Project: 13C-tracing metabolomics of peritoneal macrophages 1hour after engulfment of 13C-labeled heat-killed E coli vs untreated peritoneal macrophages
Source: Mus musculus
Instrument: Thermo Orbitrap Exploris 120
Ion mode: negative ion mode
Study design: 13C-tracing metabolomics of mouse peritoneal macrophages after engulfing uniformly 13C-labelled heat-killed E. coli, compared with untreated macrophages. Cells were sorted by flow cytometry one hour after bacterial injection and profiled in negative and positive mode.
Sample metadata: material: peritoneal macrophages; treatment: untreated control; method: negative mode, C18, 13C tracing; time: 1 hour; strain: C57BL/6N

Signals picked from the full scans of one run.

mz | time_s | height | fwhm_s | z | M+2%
390.294 | 157 | 1.2e5 | 2 | - | -
403.197 | 157 | 1.1e5 | 3 | - | -
868.607 | 158 | 1.6e5 | 7 | - | -
762.538 | 158 | 1.2e5 | 11 | - | -
201.077 | 158 | 4.1e5 | 48 | - | -
169.051 | 158 | 3.6e5 | 3 | - | -
409.332 | 158 | 2.4e5 | 2 | - | -
460.354 | 158 | 2.0e5 | 34 | - | -
345.155 | 158 | 1.2e5 | 3 | - | -
729.563 | 158 | 1.1e5 | 2 | - | -
353.306 | 158 | 3.4e5 | 2 | - | -
79.957 | 158 | 2.1e5 | 5 | - | -
187.134 | 158 | 1.4e5 | 7 | - | -
199.134 | 158 | 1.3e5 | 2 | - | -
128.933 | 158 | 1.2e5 | 3 | - | -
127.076 | 158 | 1.5e5 | 13 | - | -
277.051 | 158 | 1.4e5 | 5 | - | -
595.370 | 158 | 1.2e5 | 2 | - | -
777.564 | 158 | 1.0e5 | 3 | - | -
313.129 | 158 | 9.5e4 | 4 | - | -
135.945 | 159 | 1.1e5 | 1 | - | -
564.344 | 159 | 4.0e5 | 3 | 1 | -
811.532 | 159 | 3.7e5 | 5 | - | -
419.152 | 159 | 1.4e5 | 2 | - | -
478.294 | 159 | 1.3e5 | 2 | - | -
716.495 | 159 | 1.2e5 | 8 | - | -
746.561 | 159 | 1.2e5 | 2 | - | -
125.061 | 159 | 1.1e5 | 2 | - | -
802.560 | 159 | 9.0e4 | 2 | - | -
98.395 | 159 | 9.0e5 | 1 | - | -
489.362 | 159 | 2.2e5 | 19 | - | -
538.377 | 159 | 2.0e5 | 7 | - | -
738.629 | 159 | 9.3e4 | 3 | - | -
648.469 | 159 | 9.3e4 | 2 | - | -
323.169 | 159 | 1.9e5 | 33 | - | -
321.211 | 159 | 1.5e5 | 9 | - | -
585.363 | 159 | 1.3e5 | 5 | - | -
743.523 | 160 | 7.4e5 | 18 | 1 | -
719.487 | 160 | 3.5e5 | 3 | - | -
701.513 | 160 | 3.2e5 | 11 | - | -
